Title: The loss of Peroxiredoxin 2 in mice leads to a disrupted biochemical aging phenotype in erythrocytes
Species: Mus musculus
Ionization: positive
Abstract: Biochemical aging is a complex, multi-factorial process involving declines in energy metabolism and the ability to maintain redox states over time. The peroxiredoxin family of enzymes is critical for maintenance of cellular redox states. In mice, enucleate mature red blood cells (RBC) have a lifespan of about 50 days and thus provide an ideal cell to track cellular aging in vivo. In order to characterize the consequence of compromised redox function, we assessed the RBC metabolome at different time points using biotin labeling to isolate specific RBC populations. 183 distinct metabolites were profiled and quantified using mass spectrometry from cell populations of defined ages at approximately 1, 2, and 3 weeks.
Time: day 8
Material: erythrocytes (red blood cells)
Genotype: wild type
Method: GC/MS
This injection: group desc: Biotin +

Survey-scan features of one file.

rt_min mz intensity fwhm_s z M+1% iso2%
9.36 72.1 4.2e5 1 - - -
9.36 73.0 4.4e6 1 1 9 13
9.36 277.2 2.8e6 1 1 28 5
9.36 292.3 1.4e6 1 1 23 8
9.36 57.1 5.5e5 1 - - -
9.36 221.2 3.9e5 1 - - -
9.57 146.7 3.1e5 2 - - -
9.57 73.0 3.5e6 1 1 10 15
9.57 203.2 9.8e5 1 1 14 11
9.57 317.3 4.5e5 1 1 28 -
9.57 156.2 3.7e5 1 - - -
9.57 126.3 2.9e5 1 - - -
9.58 147.1 1.7e6 1 1 20 11
9.58 227.2 1.5e6 1 1 27 10
9.58 72.1 2.9e5 1 - - -
9.64 73.1 6.5e5 1 - - -
9.73 117.0 9.0e6 1 1 10 4
9.73 271.3 8.6e6 1 1 23 6
9.73 145.1 2.0e6 1 1 17 -
9.73 72.0 1.2e6 1 - - -
9.73 116.0 9.6e5 1 - - -
9.73 97.1 3.6e5 2 - - -
9.73 67.1 3.6e5 1 - - -
9.73 268.9 3.3e5 1 - - -
9.73 58.1 2.8e5 1 - - -
9.73 159.1 2.7e5 1 1 13 4
9.73 73.0 1.3e7 1 - - -
9.73 75.0 8.9e6 1 1 7 4
9.73 129.1 3.8e6 1 1 15 -
9.73 132.1 2.6e6 1 - - -
9.73 55.1 2.6e6 1 - - -
9.73 116.3 1.8e6 2 - - -
9.73 74.1 1.8e6 1 - - -
9.73 131.1 1.6e6 1 - - -
9.73 69.1 1.1e6 1 - - -
9.73 57.1 6.9e5 1 - - -
9.73 270.4 6.1e5 2 - - -
9.73 56.1 5.8e5 1 - - -
9.73 71.1 5.1e5 1 - - -
9.73 133.1 5.1e5 1 - - -
9.73 61.1 5.0e5 1 - - -
9.73 227.2 4.6e5 1 1 26 11
9.73 201.2 4.0e5 1 1 21 -
9.73 144.2 3.8e5 1 - - -
9.73 128.2 3.5e5 1 - - -
9.73 95.1 3.3e5 2 - - -
9.73 83.1 2.9e5 1 - - -
9.73 115.4 2.8e5 2 - - -
9.73 59.1 2.7e5 1 - - -
9.73 81.1 2.7e5 1 - - -
9.75 299.0 2.7e5 1 1 25 16
9.81 217.2 2.6e5 1 1 23 13
9.84 253.1 1.1e6 1 1 21 10
9.84 331.1 3.6e5 1 1 22 20
9.85 156.2 3.4e5 2 - - -
9.85 73.0 1.1e6 1 - - -
9.85 156.1 5.4e5 2 1 16 -
9.85 155.1 2.9e5 1 - - -
9.86 147.1 4.3e5 5 - - -
10.04 299.0 8.8e5 1 - - -
10.04 211.1 6.5e5 1 - - -
10.04 146.2 5.3e5 2 - - -
10.04 226.1 5.8e6 1 1 22 -
10.04 147.1 3.2e6 1 - - -
10.04 228.1 2.0e6 1 1 19 6
10.04 72.2 1.1e6 2 - - -
10.04 300.1 1.0e6 1 1 27 -
10.04 225.2 8.6e5 1 - - -
10.04 216.4 6.3e5 1 - - -
10.04 357.2 6.0e5 1 1 28 17
10.04 133.1 4.6e5 1 1 15 19
10.04 101.1 4.3e5 1 - - -
10.04 131.1 3.9e5 1 - - -
10.04 215.3 3.3e5 1 - - -
10.04 302.2 3.3e5 1 1 33 11
10.04 146.0 3.0e5 2 - - -
10.04 387.2 2.9e5 1 1 26 23
10.04 132.1 2.9e5 1 - - -
10.04 73.0 1.7e7 1 1 9 9
10.04 218.1 1.4e7 1 1 21 8
10.04 100.1 1.7e6 1 - - -
10.04 125.0 8.9e5 1 1 13 28
10.04 71.8 6.6e5 2 - - -
10.04 148.1 6.6e5 1 - - -
10.04 59.1 4.3e5 1 - - -
10.04 103.0 3.3e5 1 1 14 -
10.04 99.3 3.1e5 1 - - -
10.04 149.1 2.8e5 1 - - -
10.04 224.5 2.6e5 2 - - -
10.04 89.1 2.6e5 1 - - -
10.08 265.2 2.7e5 1 1 18 30
10.13 73.0 5.8e5 2 - - -
10.13 142.1 3.1e5 1 - - -
10.52 73.0 7.1e5 1 1 13 -
10.61 92.1 2.9e6 1 1 10 -
10.61 91.1 2.3e6 1 - - -
10.61 246.2 5.2e5 1 1 22 -
10.62 105.0 3.0e5 1 - - -
10.74 147.1 3.2e5 7 - - -
10.74 73.1 1.4e6 1 1 9 13
10.74 174.2 7.8e5 1 1 21 12
10.74 317.4 5.4e5 1 1 22 -
10.74 156.2 5.1e5 1 1 16 5
10.74 128.2 2.7e5 1 1 17 -
10.80 72.8 3.1e5 1 - - -
11.36 313.3 9.0e5 1 1 26 8
11.36 132.1 3.9e5 1 - - -
11.37 73.0 1.5e6 1 - - -
11.37 117.1 1.0e6 1 1 7 9
11.37 75.0 8.1e5 1 1 13 8
11.37 129.0 5.2e5 1 - - -
11.37 55.2 3.2e5 1 - - -
11.37 116.6 3.1e5 2 - - -
11.37 145.0 3.1e5 2 - - -
11.55 217.2 3.4e5 1 1 19 9
11.55 73.0 7.7e5 1 1 11 -
11.55 305.3 2.8e5 1 - - -
11.56 147.1 3.3e5 4 1 19 -
11.63 92.1 4.5e6 1 1 7 1
11.63 91.1 3.0e6 1 - - -
11.63 274.3 5.9e5 1 1 30 -
11.63 57.1 5.4e5 1 1 4 -
11.63 133.1 3.4e5 1 - - -
11.63 55.1 2.9e5 1 - - -
11.63 104.1 2.6e5 1 - - -
11.93 299.1 5.8e5 1 1 23 16
11.93 211.2 3.5e5 1 1 9 13
11.94 73.0 6.4e5 1 1 11 -
11.94 147.2 2.7e5 4 - - -
12.02 73.0 7.6e5 2 - - -
12.07 75.0 4.5e5 3 - - -
12.07 117.2 3.2e5 1 - - -
12.16 117.0 7.4e5 1 1 12 12
12.16 129.0 4.6e5 1 1 8 -
12.16 341.4 4.0e5 2 - - -
12.16 132.1 3.3e5 1 - - -
12.16 340.8 2.9e5 1 - - -
12.16 73.1 1.4e6 1 - - -
12.16 75.1 6.6e5 1 1 10 12
12.16 55.1 3.3e5 2 - - -
12.16 145.2 2.9e5 1 1 18 -
12.42 302.4 4.8e5 1 1 32 -
12.42 57.1 3.9e5 1 - - -
12.42 55.1 3.7e5 1 - - -
12.42 133.2 2.6e5 1 - - -
12.42 92.1 3.5e6 1 1 10 2
12.42 91.1 2.4e6 1 - - -
12.42 105.1 2.8e5 2 - - -
12.54 206.7 3.0e5 2 - - -
12.58 204.2 5.2e5 1 - - -
12.58 147.1 3.3e5 11 - - -
12.58 387.2 3.1e5 1 - - -
12.59 73.0 1.1e6 2 1 13 -
12.59 299.2 3.3e5 1 - - -
12.60 75.1 3.6e5 2 - - -
13.07 92.1 3.9e6 1 1 9 2
13.07 91.1 2.8e6 1 - - -
13.07 57.1 5.3e5 1 1 7 -
13.07 330.4 4.3e5 1 - - -
13.07 133.1 3.9e5 1 1 13 14
13.07 55.1 3.1e5 1 - - -
13.07 105.1 2.8e5 1 - - -
13.25 206.5 2.7e5 3 - - -
13.62 147.1 5.4e5 2 - - -
13.62 203.2 3.6e5 1 1 24 -
14.13 341.1 3.8e5 11 - - -
14.17 72.3 3.1e5 2 - - -
14.24 206.3 3.0e5 2 - - -
14.38 72.4 4.3e5 4 - - -
14.41 146.6 2.7e5 4 - - -
14.46 355.1 2.6e5 4 1 35 -
14.53 147.1 6.2e5 18 - - -
14.71 375.4 4.3e5 2 1 22 8
14.72 333.4 1.8e6 1 1 29 7
14.72 374.4 1.6e6 2 1 27 6
14.72 359.4 1.4e6 1 1 34 6
14.72 373.4 8.6e5 2 - - -
14.72 151.2 8.5e5 2 - - -
14.72 261.3 7.0e5 1 1 28 11
14.72 124.2 6.7e5 2 - - -
14.72 150.2 5.9e5 2 - - -
14.72 221.2 5.5e5 2 - - -
14.72 113.1 5.0e5 2 - - -
14.72 358.4 4.8e5 1 - - -
14.72 152.3 4.7e5 2 - - -
14.72 166.2 4.0e5 2 - - -
14.72 167.2 3.8e5 2 - - -
14.72 126.2 3.8e5 2 - - -
14.72 220.2 3.6e5 2 - - -
14.72 464.5 3.3e5 1 1 26 11
14.72 86.2 2.7e5 1 - - -
14.72 343.1 2.7e5 2 - - -
14.72 98.1 2.6e5 2 - - -
14.72 76.1 1.0e6 2 - - -
14.72 125.2 9.6e5 2 - - -
14.72 106.1 8.8e5 2 - - -
14.72 165.2 7.8e5 2 - - -
14.72 164.2 5.7e5 2 - - -
14.72 332.4 5.7e5 1 - - -
14.72 110.2 5.7e5 2 - - -
14.72 136.2 5.1e5 2 - - -
14.72 218.3 4.8e5 2 - - -
14.72 139.2 4.7e5 2 - - -
14.72 179.2 4.3e5 2 - - -
14.72 112.1 4.2e5 1 - - -
14.72 204.3 4.0e5 2 - - -
14.72 99.1 3.9e5 2 - - -
14.72 153.2 3.6e5 2 - - -
14.72 192.2 3.1e5 2 - - -
14.72 190.3 2.9e5 2 - - -
14.72 138.2 2.9e5 2 - - -
14.72 449.4 2.9e5 2 1 38 -
14.73 219.2 9.4e5 2 - - -
14.73 96.1 8.3e5 2 - - -
14.73 367.3 6.1e5 1 - - -
14.73 260.3 4.3e5 2 - - -
14.73 325.0 3.3e5 3 - - -
14.73 129.1 1.5e7 1 1 18 23
14.73 73.0 1.2e7 2 1 12 -
14.73 329.3 8.8e6 1 1 25 5
14.73 75.0 6.5e6 1 - - -
14.73 368.3 5.5e6 1 1 28 5
14.73 95.1 5.3e6 1 - - -
14.73 57.1 4.8e6 2 1 7 7
14.73 55.1 4.6e6 1 - - -
14.73 107.1 4.3e6 1 - - -
14.73 121.1 4.1e6 1 - - -
14.73 81.1 4.0e6 1 1 14 -
14.73 69.1 3.9e6 1 - - -
14.73 353.3 3.6e6 1 1 31 9
14.73 147.1 3.2e6 1 - - -
14.73 93.1 3.1e6 1 - - -
14.73 328.3 3.1e6 1 - - -
14.73 91.1 2.9e6 1 - - -
14.73 120.1 2.6e6 1 - - -
14.73 133.1 2.6e6 2 - - -
14.73 109.1 2.6e6 2 - - -
14.73 247.3 2.2e6 1 1 21 11
14.73 135.1 2.1e6 2 - - -
14.73 161.2 2.0e6 1 - - -
14.73 255.3 1.8e6 1 1 28 8
14.73 458.4 1.7e6 1 1 37 11
14.73 83.1 1.7e6 2 1 12 -
14.73 117.1 1.6e6 1 - - -
14.73 123.1 1.5e6 2 - - -
14.73 97.1 1.5e6 2 - - -
14.73 163.2 1.4e6 2 - - -
14.73 72.2 1.4e6 1 - - -
14.73 149.2 1.3e6 2 - - -
14.73 132.1 1.3e6 2 - - -
14.73 146.2 1.2e6 2 - - -
14.73 217.2 1.2e6 1 - - -
14.73 173.2 1.2e6 1 - - -
14.73 108.2 1.2e6 2 - - -
14.73 94.2 1.1e6 2 - - -
14.73 203.2 1.1e6 1 - - -
14.73 144.2 1.1e6 1 - - -
14.73 134.1 1.1e6 2 - - -
14.73 275.3 1.1e6 2 1 25 -
14.73 118.1 9.8e5 2 - - -
14.73 111.1 9.7e5 2 - - -
14.73 70.2 9.2e5 2 - - -
14.73 127.2 9.0e5 2 - - -
14.73 148.2 8.9e5 2 - - -
14.73 56.1 8.8e5 2 - - -
14.73 122.2 8.6e5 2 - - -
14.73 175.2 8.5e5 1 - - -
14.73 77.1 8.4e5 2 - - -
14.73 215.2 8.4e5 1 - - -
14.73 201.3 8.4e5 1 - - -
14.73 158.2 8.2e5 1 - - -
14.73 233.3 8.1e5 1 - - -
14.73 185.2 8.1e5 1 - - -
14.73 326.3 7.9e5 1 - - -
14.73 205.2 7.4e5 2 - - -
14.73 137.2 7.4e5 2 - - -
14.73 191.2 7.4e5 2 - - -
14.73 116.2 7.2e5 1 - - -
14.73 206.2 7.0e5 2 - - -
14.73 189.2 6.9e5 2 - - -
14.73 171.2 6.8e5 1 - - -
14.73 187.2 6.7e5 1 - - -
14.73 177.2 6.4e5 2 - - -
14.73 301.4 6.3e5 1 1 30 21
14.73 155.2 6.0e5 1 - - -
14.73 174.2 5.7e5 2 - - -
14.73 214.2 5.6e5 1 - - -
14.73 246.4 5.5e5 2 - - -
14.73 245.3 5.5e5 1 - - -
14.73 104.1 5.2e5 1 - - -
14.73 85.1 5.2e5 2 - - -
14.73 259.3 5.0e5 2 - - -
14.73 169.2 4.9e5 1 - - -
14.73 103.1 4.5e5 1 - - -
14.73 274.3 4.3e5 2 - - -
14.73 142.2 4.3e5 1 - - -
14.73 195.2 4.3e5 1 - - -
14.73 197.2 4.2e5 2 - - -
14.73 172.2 4.1e5 1 - - -
14.73 196.2 4.1e5 1 - - -
14.73 254.3 4.0e5 1 - - -
14.73 444.4 4.0e5 1 1 26 -
14.73 141.3 4.0e5 2 - - -
14.73 229.3 3.9e5 1 - - -
14.73 283.2 3.9e5 2 1 27 -
14.73 228.3 3.8e5 1 - - -
14.73 183.2 3.7e5 1 - - -
14.73 200.2 3.7e5 1 - - -
14.73 366.5 3.7e5 1 - - -
14.73 340.4 3.7e5 1 - - -
14.73 325.8 3.5e5 1 - - -
14.73 181.2 3.4e5 1 - - -
14.73 186.2 3.2e5 2 - - -
14.73 78.1 3.1e5 2 - - -
14.73 176.2 3.0e5 2 - - -
14.73 339.4 3.0e5 1 - - -
14.73 53.1 3.0e5 1 - - -
14.73 231.2 2.8e5 2 - - -
14.73 216.3 2.8e5 1 - - -
14.73 202.3 2.8e5 2 - - -
14.73 299.3 2.7e5 1 - - -
14.73 188.3 2.7e5 2 - - -
14.73 352.4 2.7e5 2 - - -
14.73 313.3 2.6e5 1 - - -
14.73 351.5 2.6e5 1 - - -
14.74 119.1 5.0e6 1 - - -
14.74 145.1 4.0e6 1 - - -
14.74 105.1 3.6e6 1 - - -
14.74 71.1 3.5e6 2 - - -
14.74 159.2 2.6e6 1 - - -
14.74 67.1 2.4e6 1 - - -
14.74 143.1 2.3e6 1 - - -
14.74 79.1 2.2e6 1 - - -
14.74 213.2 2.0e6 1 - - -
14.74 128.2 1.8e6 1 - - -
14.74 160.2 1.7e6 1 - - -
14.74 106.2 1.3e6 2 - - -
14.74 157.2 1.2e6 1 - - -
14.74 327.4 1.1e6 2 - - -
14.74 199.2 1.1e6 1 - - -
14.74 92.2 9.3e5 1 - - -
14.74 68.2 9.0e5 1 - - -
14.74 162.2 8.3e5 2 - - -
14.74 193.2 8.2e5 2 - - -
14.74 443.4 8.1e5 2 - - -
14.74 115.1 7.6e5 1 - - -
14.74 273.3 5.5e5 1 - - -
14.74 227.3 5.4e5 1 - - -
14.74 326.7 4.7e5 2 - - -
14.74 156.2 4.3e5 2 - - -
14.74 141.0 3.9e5 2 - - -
14.74 80.1 3.9e5 2 - - -
14.74 101.1 3.7e5 1 - - -
14.74 212.2 3.7e5 1 - - -
14.74 90.1 3.6e5 1 - - -
14.74 61.1 3.5e5 1 - - -
14.74 241.2 3.4e5 2 - - -
14.74 89.1 3.1e5 1 - - -
14.74 325.3 2.8e5 3 - - -
14.74 232.4 2.8e5 2 - - -
14.74 324.6 2.7e5 3 - - -
14.85 206.4 7.7e5 2 - - -
15.05 206.3 4.0e5 7 - - -
15.08 206.5 6.4e5 3 - - -
15.09 205.5 2.6e5 3 - - -
15.11 206.0 3.3e5 8 - - -
15.13 340.6 3.8e5 2 - - -
15.24 206.5 5.8e5 3 - - -
15.34 72.2 3.4e5 6 - - -
15.36 206.2 5.3e5 5 - - -
15.51 72.2 2.9e5 6 - - -
15.63 221.1 2.8e5 5 - - -
15.68 72.3 3.0e5 6 - - -
15.74 340.6 3.1e5 2 - - -
15.76 280.6 3.1e5 2 - - -
15.84 206.3 7.5e5 3 - - -
15.95 311.4 3.4e5 3 1 26 -
15.95 72.4 4.9e5 2 - - -
16.04 206.1 3.9e5 12 - - -
16.05 280.7 4.9e5 1 - - -
16.09 206.6 9.9e5 1 - - -
16.10 72.2 2.6e5 4 - - -
16.13 206.3 3.9e5 2 - - -
16.23 133.2 3.0e5 2 - - -
16.25 206.1 4.1e5 5 - - -
16.28 429.1 2.9e5 2 - - -
16.29 146.7 3.7e5 2 - - -
16.40 311.3 7.1e5 1 1 30 -
16.44 280.5 3.9e5 1 - - -
16.55 72.2 3.2e5 2 - - -
16.59 325.1 2.6e5 20 - - -
16.64 206.2 4.0e5 9 - - -
16.73 146.6 3.1e5 1 - - -
16.86 72.3 4.0e5 5 - - -
16.88 206.2 4.9e5 1 - - -
16.93 206.1 3.5e5 5 - - -
16.99 206.3 3.6e5 2 - - -
17.02 280.6 3.5e5 1 - - -
17.04 206.5 7.5e5 1 - - -
17.15 206.2 4.7e5 1 - - -
